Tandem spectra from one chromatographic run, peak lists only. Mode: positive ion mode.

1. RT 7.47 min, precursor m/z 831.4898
n | mass/charge | I
---: | ---: | ---:
1 | 773.560 | 9
2 | 831.496 | 100

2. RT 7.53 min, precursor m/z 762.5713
n | mass/charge | I
---: | ---: | ---:
1 | 704.498 | 37
2 | 704.517 | 63
3 | 704.528 | 82
4 | 704.539 | 44
5 | 762.564 | 69
6 | 762.571 | 100

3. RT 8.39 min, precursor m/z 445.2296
n | mass/charge | I
---: | ---: | ---:
1 | 59.061 | 23
2 | 428.384 | 7
3 | 429.083 | 10
4 | 445.229 | 100
5 | 445.235 | 86

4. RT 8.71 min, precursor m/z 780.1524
n | mass/charge | I
---: | ---: | ---:
1 | 125.002 | 100
2 | 166.060 | 100
3 | 425.796 | 100
4 | 703.614 | 100
5 | 704.574 | 100
6 | 715.590 | 100
7 | 719.496 | 100
8 | 721.954 | 100
9 | 722.558 | 100
10 | 722.607 | 100
11 | 722.953 | 100

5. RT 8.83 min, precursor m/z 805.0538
n | mass/charge | I
---: | ---: | ---:
1 | 704.588 | 49
2 | 782.560 | 76
3 | 805.059 | 100

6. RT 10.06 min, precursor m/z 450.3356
n | mass/charge | I
---: | ---: | ---:
1 | 59.061 | 26
2 | 60.066 | 5
3 | 74.096 | 5
4 | 88.109 | 5
5 | 148.087 | 5
6 | 283.268 | 5
7 | 307.131 | 5
8 | 344.957 | 5
9 | 349.271 | 5
10 | 363.250 | 5
11 | 390.884 | 5
12 | 392.226 | 5
13 | 415.363 | 5
14 | 415.996 | 5
15 | 420.716 | 5
16 | 432.276 | 5
17 | 433.219 | 5
18 | 433.258 | 5
19 | 450.330 | 42
20 | 450.336 | 100
21 | 450.342 | 69

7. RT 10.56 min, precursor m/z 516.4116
n | mass/charge | I
---: | ---: | ---:
1 | 88.111 | 5
2 | 127.086 | 5
3 | 143.011 | 10
4 | 144.013 | 5
5 | 329.174 | 5
6 | 329.199 | 5
7 | 329.204 | 10
8 | 329.215 | 15
9 | 330.202 | 10
10 | 330.210 | 15
11 | 330.215 | 15
12 | 330.225 | 25
13 | 347.246 | 15
14 | 516.406 | 80
15 | 516.416 | 100

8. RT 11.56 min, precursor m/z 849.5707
n | mass/charge | I
---: | ---: | ---:
1 | 827.537 | 16
2 | 827.582 | 16
3 | 832.617 | 16
4 | 849.569 | 90
5 | 849.581 | 100

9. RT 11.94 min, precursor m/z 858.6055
n | mass/charge | I
---: | ---: | ---:
1 | 800.580 | 15
2 | 800.612 | 34
3 | 800.624 | 29
4 | 800.636 | 29
5 | 858.606 | 100
6 | 858.615 | 85

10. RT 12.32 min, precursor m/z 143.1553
n | mass/charge | I
---: | ---: | ---:
1 | 82.999 | 10
2 | 83.005 | 10
3 | 84.077 | 10
4 | 84.082 | 15
5 | 84.086 | 15
6 | 101.009 | 20
7 | 101.105 | 20
8 | 101.112 | 25
9 | 102.091 | 15
10 | 102.095 | 15
11 | 125.027 | 10
12 | 143.152 | 100
13 | 143.157 | 65

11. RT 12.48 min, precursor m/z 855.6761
n | mass/charge | I
---: | ---: | ---:
1 | 796.663 | 10
2 | 797.593 | 50
3 | 797.609 | 66
4 | 797.625 | 91
5 | 797.645 | 61
6 | 797.661 | 20
7 | 855.665 | 65
8 | 855.674 | 55
9 | 855.686 | 100

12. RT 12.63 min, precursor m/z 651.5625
n | mass/charge | I
---: | ---: | ---:
1 | 59.059 | 17
2 | 59.064 | 27
3 | 59.068 | 27
4 | 59.074 | 5
5 | 649.554 | 5
6 | 651.561 | 100
7 | 651.568 | 83

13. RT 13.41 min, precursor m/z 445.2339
n | mass/charge | I
---: | ---: | ---:
1 | 59.064 | 16
2 | 341.012 | 10
3 | 428.382 | 6
4 | 429.087 | 10
5 | 429.105 | 10
6 | 445.234 | 100
7 | 445.240 | 55

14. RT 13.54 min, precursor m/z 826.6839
n | mass/charge | I
---: | ---: | ---:
1 | 184.071 | 13
2 | 826.687 | 100
3 | 826.695 | 94

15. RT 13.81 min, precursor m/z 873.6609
n | mass/charge | I
---: | ---: | ---:
1 | 800.644 | 13
2 | 800.672 | 17
3 | 800.680 | 25
4 | 873.654 | 100
5 | 873.667 | 88

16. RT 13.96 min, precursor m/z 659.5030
n | mass/charge | I
---: | ---: | ---:
1 | 601.468 | 15
2 | 642.457 | 15
3 | 648.955 | 15
4 | 659.504 | 84
5 | 659.511 | 100

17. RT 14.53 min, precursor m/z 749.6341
n | mass/charge | I
---: | ---: | ---:
1 | 59.064 | 22
2 | 749.630 | 93
3 | 749.642 | 100

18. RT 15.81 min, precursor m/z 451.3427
n | mass/charge | I
---: | ---: | ---:
1 | 59.062 | 22
2 | 59.075 | 5
3 | 60.059 | 5
4 | 60.070 | 5
5 | 60.081 | 5
6 | 88.107 | 5
7 | 102.126 | 5
8 | 172.975 | 5
9 | 238.153 | 5
10 | 280.962 | 5
11 | 286.998 | 5
12 | 451.342 | 100

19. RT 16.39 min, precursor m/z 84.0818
n | mass/charge | I
---: | ---: | ---:
1 | 84.042 | 5
2 | 84.058 | 10
3 | 84.081 | 100
4 | 84.084 | 81

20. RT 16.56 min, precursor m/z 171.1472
n | mass/charge | I
---: | ---: | ---:
1 | 57.035 | 5
2 | 72.050 | 20
3 | 89.071 | 15
4 | 89.079 | 10
5 | 112.093 | 10
6 | 171.146 | 100

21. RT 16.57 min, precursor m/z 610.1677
n | mass/charge | I
---: | ---: | ---:
1 | 73.043 | 2
2 | 355.053 | 6
3 | 355.080 | 6
4 | 610.176 | 100

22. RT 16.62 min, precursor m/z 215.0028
n | mass/charge | I
---: | ---: | ---:
1 | 59.061 | 17
2 | 59.068 | 17
3 | 139.923 | 8
4 | 156.948 | 13
5 | 157.031 | 13
6 | 173.091 | 8
7 | 173.124 | 21
8 | 173.130 | 21
9 | 215.002 | 100

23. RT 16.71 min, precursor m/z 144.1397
n | mass/charge | I
---: | ---: | ---:
1 | 60.047 | 9
2 | 102.088 | 18
3 | 102.090 | 23
4 | 102.096 | 18
5 | 102.110 | 9
6 | 102.126 | 9
7 | 144.136 | 100
8 | 144.139 | 59
9 | 144.143 | 45

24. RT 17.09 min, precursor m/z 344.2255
n | mass/charge | I
---: | ---: | ---:
1 | 89.060 | 16
2 | 133.081 | 16
3 | 327.000 | 16
4 | 327.010 | 39
5 | 327.064 | 28
6 | 327.076 | 28
7 | 327.084 | 28
8 | 327.191 | 39
9 | 327.196 | 50
10 | 327.207 | 72
11 | 327.212 | 39
12 | 344.224 | 84
13 | 344.229 | 100

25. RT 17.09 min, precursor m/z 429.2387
n | mass/charge | I
---: | ---: | ---:
1 | 59.063 | 19
2 | 59.069 | 14
3 | 429.234 | 95
4 | 429.240 | 100

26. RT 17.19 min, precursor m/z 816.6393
n | mass/charge | I
---: | ---: | ---:
1 | 538.380 | 11
2 | 816.637 | 100

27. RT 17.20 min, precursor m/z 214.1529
n | mass/charge | I
---: | ---: | ---:
1 | 127.084 | 20
2 | 141.001 | 10
3 | 179.033 | 10
4 | 197.122 | 15
5 | 214.156 | 100

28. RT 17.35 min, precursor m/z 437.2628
n | mass/charge | I
---: | ---: | ---:
1 | 181.022 | 14
2 | 377.129 | 14
3 | 377.197 | 14
4 | 379.198 | 18
5 | 379.211 | 14
6 | 437.259 | 100
7 | 437.268 | 41

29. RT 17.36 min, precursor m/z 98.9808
n | mass/charge | I
---: | ---: | ---:
1 | 54.987 | 39
2 | 54.993 | 23
3 | 54.998 | 23
4 | 58.065 | 8
5 | 58.070 | 30
6 | 58.076 | 8
7 | 98.984 | 100

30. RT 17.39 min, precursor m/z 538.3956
n | mass/charge | I
---: | ---: | ---:
1 | 283.046 | 16
2 | 505.098 | 12
3 | 536.493 | 12
4 | 538.396 | 100

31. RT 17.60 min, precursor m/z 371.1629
n | mass/charge | I
---: | ---: | ---:
1 | 59.063 | 18
2 | 355.069 | 18
3 | 371.165 | 100

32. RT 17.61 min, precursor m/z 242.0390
n | mass/charge | I
---: | ---: | ---:
1 | 80.951 | 16
2 | 140.993 | 22
3 | 141.002 | 22
4 | 181.018 | 16
5 | 181.972 | 28
6 | 181.979 | 39
7 | 182.014 | 16
8 | 182.023 | 100
9 | 182.027 | 45
10 | 182.033 | 34
11 | 182.978 | 16
12 | 183.990 | 22
13 | 184.000 | 28
14 | 242.039 | 55

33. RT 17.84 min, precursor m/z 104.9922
n | mass/charge | I
---: | ---: | ---:
1 | 51.027 | 5
2 | 62.056 | 5
3 | 77.040 | 11
4 | 77.067 | 5
5 | 77.091 | 5
6 | 78.045 | 5
7 | 88.021 | 5
8 | 88.107 | 5
9 | 103.061 | 5
10 | 104.992 | 100

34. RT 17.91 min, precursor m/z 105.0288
n | mass/charge | I
---: | ---: | ---:
1 | 61.012 | 3
2 | 62.984 | 3
3 | 76.953 | 3
4 | 77.038 | 6
5 | 103.061 | 3
6 | 105.025 | 77
7 | 105.028 | 100
8 | 105.031 | 80

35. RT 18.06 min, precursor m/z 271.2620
n | mass/charge | I
---: | ---: | ---:
1 | 57.074 | 5
2 | 271.262 | 100

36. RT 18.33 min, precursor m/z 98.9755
n | mass/charge | I
---: | ---: | ---:
1 | 54.989 | 17
2 | 58.069 | 17
3 | 58.073 | 6
4 | 98.976 | 100

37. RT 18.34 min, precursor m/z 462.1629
n | mass/charge | I
---: | ---: | ---:
1 | 341.008 | 9
2 | 429.076 | 23
3 | 429.085 | 23
4 | 429.094 | 27
5 | 445.103 | 23
6 | 445.109 | 59
7 | 445.118 | 64
8 | 445.124 | 100
9 | 445.133 | 45
10 | 462.162 | 27

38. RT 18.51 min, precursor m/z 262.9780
n | mass/charge | I
---: | ---: | ---:
1 | 104.992 | 15
2 | 204.937 | 10
3 | 245.221 | 10
4 | 262.980 | 100

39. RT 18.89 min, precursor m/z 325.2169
n | mass/charge | I
---: | ---: | ---:
1 | 59.060 | 13
2 | 88.116 | 17
3 | 280.161 | 9
4 | 325.217 | 100
5 | 325.222 | 57

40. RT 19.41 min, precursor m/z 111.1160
n | mass/charge | I
---: | ---: | ---:
1 | 51.031 | 33
2 | 55.055 | 33
3 | 55.060 | 33
4 | 68.055 | 33
5 | 69.071 | 33
6 | 69.079 | 33
7 | 70.065 | 33
8 | 82.997 | 67
9 | 83.003 | 100
10 | 83.057 | 33

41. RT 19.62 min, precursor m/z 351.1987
n | mass/charge | I
---: | ---: | ---:
1 | 268.140 | 22
2 | 351.196 | 100
3 | 351.201 | 67

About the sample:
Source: Homo sapiens
Study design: Plasma lipidomics of women with cervical intraepithelial neoplasia grades 1 and 2/3, cervical cancer, and healthy controls. The study asks how plasma lipids change along progression from normal to precancer to cancer.
Preparation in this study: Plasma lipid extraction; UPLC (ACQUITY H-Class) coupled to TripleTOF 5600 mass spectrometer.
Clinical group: healthy control
Material: plasma
Title: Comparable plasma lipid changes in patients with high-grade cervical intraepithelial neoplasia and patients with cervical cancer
